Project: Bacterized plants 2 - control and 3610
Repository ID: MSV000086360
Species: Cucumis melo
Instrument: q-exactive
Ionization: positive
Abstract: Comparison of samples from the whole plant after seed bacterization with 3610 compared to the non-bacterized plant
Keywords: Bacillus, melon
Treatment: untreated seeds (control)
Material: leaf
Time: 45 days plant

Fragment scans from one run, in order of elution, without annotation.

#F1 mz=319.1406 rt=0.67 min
masses = np.array([319.1359, 157.0973, 157.0495, 139.0865, 85.0396, 85.0283])
heights = np.array([88.9, 100.0, 3.8, 17.8, 11.6, 4.1])

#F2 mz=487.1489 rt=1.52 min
masses = np.array([487.1489, 441.1435, 321.1014, 315.1127, 303.0900, 297.1004, 285.1022, 279.0908, 267.0900, 261.0793, 249.0792, 237.0279, 219.0180, 98.9756])
heights = np.array([6.5, 100.0, 8.1, 2.9, 5.1, 24.0, 2.7, 29.0, 2.6, 14.1, 2.4, 12.1, 13.8, 4.2])

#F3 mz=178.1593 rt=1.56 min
masses = np.array([178.1591, 176.0323, 172.9533, 160.0757, 149.1204, 131.9742, 119.0493, 101.8595, 91.0543, 88.0216])
heights = np.array([100.0, 1.2, 1.2, 1.8, 1.9, 2.4, 16.0, 1.0, 7.0, 3.6])

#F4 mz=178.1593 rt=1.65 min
masses = np.array([178.1591, 172.9534, 163.1863, 157.8364, 135.1037, 119.0493, 91.0542, 88.0217])
heights = np.array([100.0, 1.3, 0.8, 1.2, 1.2, 11.7, 3.4, 2.1])

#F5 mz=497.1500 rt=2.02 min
masses = np.array([451.1487, 337.1168, 319.1065, 259.0856, 237.0279, 219.0180, 217.0750, 193.0750, 175.0644])
heights = np.array([100.0, 35.2, 48.7, 9.4, 17.3, 21.6, 8.9, 2.8, 6.1])

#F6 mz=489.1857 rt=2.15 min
masses = np.array([489.1844, 458.8029, 365.0828, 238.0007, 150.9958, 147.0447, 137.0958, 125.1075, 97.9181])
heights = np.array([100.0, 2.6, 16.2, 2.3, 2.0, 3.3, 2.5, 40.1, 2.3])

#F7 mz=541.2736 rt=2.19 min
masses = np.array([522.1493, 512.5391, 495.1796, 301.1395, 283.1277, 278.2359, 219.0895, 139.0866, 114.9368, 102.0136, 75.8830])
heights = np.array([4.3, 4.4, 7.9, 15.3, 8.2, 4.1, 4.3, 100.0, 3.7, 5.0, 3.7])

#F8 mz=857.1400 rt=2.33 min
masses = np.array([811.1367, 709.1028, 673.0847, 572.3720, 427.0345, 421.0437, 415.0338, 409.0233, 403.0340, 397.0202, 385.0235, 325.1211, 204.0653, 164.0706])
heights = np.array([25.0, 7.9, 7.8, 7.5, 10.8, 10.0, 22.8, 14.1, 100.0, 9.9, 72.7, 9.0, 44.0, 10.1])

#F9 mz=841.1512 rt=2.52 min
masses = np.array([795.1434, 693.1133, 675.1050, 471.0642, 453.0508, 411.0401, 405.0462, 399.0386, 393.0314, 387.0393, 381.0297, 369.0293, 351.0190, 152.1980])
heights = np.array([19.2, 5.7, 14.0, 4.8, 3.7, 18.0, 3.8, 18.0, 31.0, 100.0, 6.3, 67.4, 4.2, 4.1])

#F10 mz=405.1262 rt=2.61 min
masses = np.array([373.1031, 355.0928, 345.1088, 337.0826, 327.0978, 317.1502, 311.1023, 309.0869, 299.1024, 281.0919, 253.0974, 245.1296, 166.0861, 124.0760])
heights = np.array([24.8, 67.0, 31.5, 16.6, 49.1, 24.5, 17.7, 100.0, 14.7, 44.2, 9.0, 16.9, 15.4, 10.2])

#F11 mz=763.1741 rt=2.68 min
masses = np.array([763.1847, 643.1440, 455.0944, 437.0842, 419.0740, 389.1327, 365.0639, 335.0541, 329.1123, 305.0422, 234.0738, 204.0642, 179.0556, 147.0442])
heights = np.array([100.0, 8.5, 12.5, 28.6, 5.2, 49.9, 2.5, 2.6, 6.3, 7.9, 87.5, 4.9, 6.3, 13.5])

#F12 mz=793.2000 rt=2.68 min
masses = np.array([793.1970, 779.1872, 673.1493, 515.7213, 506.4472, 455.0988, 437.0829, 419.0728, 361.0893, 327.2196, 305.0405, 234.0741, 177.0545, 145.0288])
heights = np.array([100.0, 6.2, 6.2, 6.8, 7.6, 11.0, 41.9, 5.9, 5.9, 5.7, 7.0, 27.1, 9.3, 6.3])

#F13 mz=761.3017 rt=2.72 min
masses = np.array([761.3029, 405.1638, 380.1351, 379.1254, 338.0141, 248.0896, 222.0740, 180.0634, 179.0553, 148.0363])
heights = np.array([26.0, 18.4, 14.8, 10.4, 3.1, 78.7, 4.5, 20.7, 100.0, 5.2])

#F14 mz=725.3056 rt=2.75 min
masses = np.array([371.1247, 357.1079, 339.0994, 325.1187, 323.1028, 319.1317, 311.1024, 212.0922, 204.0661, 200.0914, 194.0811, 182.0814, 166.0861, 138.0914])
heights = np.array([30.3, 11.4, 17.8, 4.1, 8.7, 5.5, 4.0, 16.7, 20.4, 8.0, 17.6, 100.0, 15.8, 10.3])

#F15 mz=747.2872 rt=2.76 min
masses = np.array([747.2849, 715.2596, 683.2277, 518.1531, 516.7896, 368.7451, 361.0801, 359.9740, 242.7489, 234.0738, 193.1093, 179.0554, 98.0424, 91.9155])
heights = np.array([57.7, 6.5, 8.8, 4.8, 5.3, 4.7, 100.0, 5.1, 4.8, 24.7, 4.3, 15.9, 4.3, 5.0])

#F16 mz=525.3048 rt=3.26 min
masses = np.array([525.3036, 481.2435, 277.1781, 137.1410])
heights = np.array([100.0, 2.9, 15.6, 1.9])

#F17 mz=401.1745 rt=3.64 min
masses = np.array([401.1759, 357.1887, 313.1620, 164.9689])
heights = np.array([100.0, 33.1, 45.2, 6.7])

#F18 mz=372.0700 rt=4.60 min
masses = np.array([327.0085, 251.0003, 174.9924, 98.9842])
heights = np.array([9.0, 23.5, 40.8, 100.0])

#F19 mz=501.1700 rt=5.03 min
masses = np.array([501.1705, 427.1342, 333.1512, 330.2797, 312.2606, 240.9558, 215.0789, 202.9399, 184.9301, 179.9272, 124.1287, 106.0539, 100.0098, 97.0494])
heights = np.array([71.3, 28.2, 100.0, 6.7, 14.3, 49.3, 5.8, 15.1, 6.3, 5.6, 6.1, 5.3, 5.2, 6.0])

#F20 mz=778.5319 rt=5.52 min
masses = np.array([621.4724, 589.4469, 295.1902, 277.1797, 249.1851, 231.1745, 203.1795, 184.0734, 146.9818, 137.0598, 124.9999, 111.0441, 95.0856, 86.0966])
heights = np.array([5.4, 19.8, 4.9, 17.9, 3.6, 4.1, 2.6, 100.0, 3.9, 15.8, 6.8, 2.6, 2.2, 14.8])

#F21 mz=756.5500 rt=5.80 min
masses = np.array([599.5021, 332.2664, 184.0735, 169.0261, 124.9999, 95.0855, 86.0967, 81.0700])
heights = np.array([12.6, 3.2, 100.0, 2.8, 8.9, 2.9, 13.6, 2.7])

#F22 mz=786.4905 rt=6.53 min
masses = np.array([657.5833, 643.4572, 611.4308, 508.2108, 295.1902, 277.1797, 249.1851, 231.1740, 203.1792, 184.0734, 137.0597, 111.0442, 81.0701, 79.0546])
heights = np.array([5.1, 30.7, 100.0, 3.5, 20.2, 55.5, 11.8, 5.9, 5.5, 31.4, 50.2, 5.3, 3.8, 3.8])

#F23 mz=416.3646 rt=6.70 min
masses = np.array([416.3651, 205.1226, 191.1068, 177.0911, 164.0834, 152.0832, 151.0755, 150.0677, 123.0805, 122.0727])
heights = np.array([79.1, 3.0, 27.4, 4.8, 4.4, 10.2, 100.0, 20.4, 3.0, 2.5])

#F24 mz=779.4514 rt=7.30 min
masses = np.array([779.4456, 667.4510, 635.4373, 387.2885, 349.1993, 331.2631, 277.1790, 179.1431, 175.1483, 137.0602, 119.0861, 112.9999, 107.0856, 95.0855])
heights = np.array([25.3, 100.0, 3.7, 17.8, 8.8, 30.5, 4.4, 7.6, 8.0, 7.0, 3.2, 3.5, 3.8, 4.6])

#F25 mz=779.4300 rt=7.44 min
masses = np.array([667.4518, 387.2901, 349.1987, 331.2637, 277.1817, 179.1426, 175.1483, 169.0262, 159.1174, 147.1169, 137.0602, 133.1018, 113.0000, 81.0700])
heights = np.array([100.0, 18.1, 4.3, 25.4, 2.9, 2.7, 3.8, 2.8, 2.7, 2.7, 3.0, 3.6, 3.0, 4.4])

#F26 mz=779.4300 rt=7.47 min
masses = np.array([667.4497, 616.7182, 387.2900, 331.2644, 322.2802, 184.0733, 175.1492, 137.0596, 134.9820, 133.1013, 95.0858, 81.0699])
heights = np.array([100.0, 3.2, 18.6, 31.9, 3.3, 3.6, 4.5, 4.7, 4.1, 3.4, 6.6, 4.0])

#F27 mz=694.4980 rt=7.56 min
masses = np.array([663.4562, 616.2922, 607.3919, 551.3284, 495.6624, 495.2664, 439.2035, 383.1417, 327.0800])
heights = np.array([35.6, 2.0, 56.9, 46.5, 2.3, 100.0, 54.1, 34.0, 13.5])

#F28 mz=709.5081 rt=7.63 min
masses = np.array([664.4589, 608.3945, 597.4847, 575.4999, 552.3317, 551.3290, 496.2693, 495.2655, 440.2077, 439.2047, 384.1433, 383.1423, 134.9816, 95.0856])
heights = np.array([56.1, 66.1, 32.0, 13.0, 56.4, 16.5, 100.0, 42.1, 40.0, 34.0, 12.6, 20.8, 51.0, 10.8])

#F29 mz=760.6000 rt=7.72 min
masses = np.array([571.4727, 185.0771, 184.0734, 124.9999, 86.0966])
heights = np.array([13.1, 2.3, 100.0, 6.6, 12.6])
